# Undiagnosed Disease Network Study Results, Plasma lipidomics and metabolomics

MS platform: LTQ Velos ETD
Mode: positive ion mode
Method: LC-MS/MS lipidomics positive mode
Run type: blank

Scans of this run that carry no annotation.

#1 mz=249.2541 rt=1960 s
#m/z,intensidade
118.1033,30
132.1260,100
189.2100,2
203.2282,3
231.1265,10

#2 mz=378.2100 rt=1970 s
#m/z,intensidade
95.1118,5
97.1329,15
101.0835,9
113.0810,8
115.1076,24
123.1448,8
139.1245,5
141.1591,7
157.0110,7
171.2001,5
195.2212,10
196.1147,8
210.1973,7
219.7846,6
248.1907,12
259.2247,5
275.2048,5
276.1652,5
290.2792,23
292.9711,10
295.1124,6
318.2460,37
319.1955,24
320.1817,17
321.1765,5
327.1800,6
332.9416,10
334.2121,10
335.2990,7
336.2728,12
342.2618,14
343.2338,22
350.2870,7
359.4135,13
360.2703,100
361.1916,64

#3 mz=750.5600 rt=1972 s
#m/z,intensidade
283.1816,2
332.1993,2
371.3631,2
479.4798,3
493.6729,3
506.4518,3
535.9999,3
546.4561,3
577.0166,3
578.5268,2
580.0499,3
604.2618,4
619.4924,3
620.4174,7
632.3443,2
662.6158,5
665.2766,10
666.1423,2
668.3399,2
676.5321,4
687.3632,4
689.8057,7
690.5444,14
691.7369,5
692.4783,8
693.3146,3
704.5609,3
706.2186,4
714.2460,8
715.4207,6
719.8417,3
732.0876,8
732.7301,32
733.5955,9
738.2650,2
750.5605,100

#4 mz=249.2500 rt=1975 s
#m/z,intensidade
118.1508,31
132.1361,100
189.1114,3
203.1716,2
231.1518,12

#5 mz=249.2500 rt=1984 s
#m/z,intensidade
118.1177,28
132.1530,100
189.1602,3
191.1696,2
203.1682,2
231.2234,11

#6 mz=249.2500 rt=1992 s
#m/z,intensidade
118.1254,32
132.1392,100
189.2234,2
231.1625,11

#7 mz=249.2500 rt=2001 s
#m/z,intensidade
118.1327,30
132.1526,100
189.1549,3
231.1937,12

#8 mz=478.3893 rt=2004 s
#m/z,intensidade
123.0690,3
250.8776,3
272.3196,2
307.2698,2
319.1796,2
321.2974,2
335.2425,3
341.3322,2
347.1721,2
348.2209,3
349.2907,2
361.0430,2
365.3094,5
379.1619,3
390.1920,3
391.3321,5
393.1554,4
397.3455,2
405.2327,2
416.2309,3
417.3340,4
418.3170,13
419.2614,14
420.2693,10
421.1963,10
432.4388,3
433.4455,4
435.3014,3
437.2439,2
442.3506,6
443.3271,8
459.6667,8
460.4611,27
461.3565,39
469.5614,4
478.3942,100

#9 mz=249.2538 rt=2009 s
#m/z,intensidade
118.1094,33
132.0771,100
207.1735,2
231.1524,11

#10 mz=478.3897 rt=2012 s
#m/z,intensidade
113.1239,2
251.1716,3
267.1553,2
291.2577,3
321.2150,2
333.1690,2
335.2996,3
337.3065,2
347.3417,3
348.4205,5
361.1400,3
362.2913,2
377.2457,3
379.2132,4
390.2605,2
391.3430,7
393.1741,5
394.1644,5
415.1334,4
417.7400,6
418.3758,10
419.2810,19
420.2232,5
421.2767,10
425.1264,2
432.3483,4
433.3498,5
434.3039,4
435.2857,4
437.2503,3
442.4166,4
443.2578,7
460.2927,34
461.3063,43
462.3388,2
478.3949,100

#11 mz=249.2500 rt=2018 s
#m/z,intensidade
118.0805,29
132.0878,100
189.1879,2
191.1425,3
203.1560,3
231.2000,10

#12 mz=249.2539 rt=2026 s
#m/z,intensidade
118.1093,30
132.0843,100
189.1392,3
231.1266,9
232.1413,2

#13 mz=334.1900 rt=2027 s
#m/z,intensidade
97.0644,13
101.0590,7
104.9921,19
115.0758,9
123.0804,8
126.0458,6
157.0851,7
169.0863,9
171.9924,6
215.1281,70
283.7042,6
316.1879,12
316.2256,8
334.1950,100

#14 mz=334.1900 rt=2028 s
#m/z,intensidade
101.1386,16
105.0404,5
109.0784,14
113.1121,12
115.0880,6
141.1487,5
149.0550,9
151.1512,8
157.0561,11
167.1867,8
169.2030,11
171.1827,13
187.1151,7
189.1487,5
201.1567,5
203.2606,10
215.1380,54
221.2281,10
228.9377,6
246.1786,7
257.0821,6
259.0153,6
260.2641,5
270.9646,7
274.0874,34
275.1125,9
276.1667,15
277.1650,7
288.2517,7
290.2501,16
291.0984,6
292.0818,15
298.3003,16
299.2148,29
316.2490,100
317.1176,73

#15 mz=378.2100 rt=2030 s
#m/z,intensidade
95.1136,6
97.0313,17
113.1152,11
115.1505,17
123.1485,12
137.1302,10
141.1335,9
142.1748,9
155.1345,7
157.1492,28
209.1066,8
215.2411,7
217.2221,6
248.1989,14
290.2769,8
293.0691,12
301.2455,7
302.2632,6
315.2106,6
316.2012,8
317.1568,8
318.1790,54
319.2658,37
320.1896,18
321.0635,5
332.3278,5
333.3284,7
334.1430,6
335.3361,6
336.6840,6
342.3188,12
343.1940,18
350.3445,8
359.7029,13
360.3274,100
361.1674,61

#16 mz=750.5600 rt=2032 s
#m/z,intensidade
283.2967,9
307.1848,8
465.4220,7
477.4365,11
481.6561,7
505.4205,9
507.4744,8
561.4149,9
618.6459,7
619.5030,11
620.5137,16
630.5753,10
634.6121,8
661.4893,9
662.6044,11
663.6623,9
665.2848,28
673.6948,9
674.7303,9
676.6778,8
687.4170,11
689.9503,26
690.6903,40
692.4780,28
693.3021,13
694.0276,7
706.4346,15
707.4187,15
714.1915,12
715.4290,21
720.3793,13
723.7249,7
731.7950,18
732.6945,100
733.6772,17
741.5986,9

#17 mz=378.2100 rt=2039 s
#m/z,intensidade
97.1058,9
99.0403,13
111.1380,9
113.0794,12
115.1116,9
123.0672,12
125.1362,5
139.0915,5
141.0836,9
142.1002,6
157.0369,8
193.0659,5
195.1174,7
222.1223,7
246.8753,4
248.0785,14
272.2418,5
289.2968,5
290.2540,8
293.1260,11
316.1808,5
318.1177,27
319.0968,26
320.1429,9
321.2590,4
332.2325,7
333.1871,5
334.1255,11
335.1481,4
336.3845,5
342.1344,12
343.2110,17
350.3146,4
360.2212,100
361.1708,68
368.9342,5

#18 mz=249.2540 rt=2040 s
#m/z,intensidade
118.1227,28
132.0992,100
189.2015,2
231.1604,9
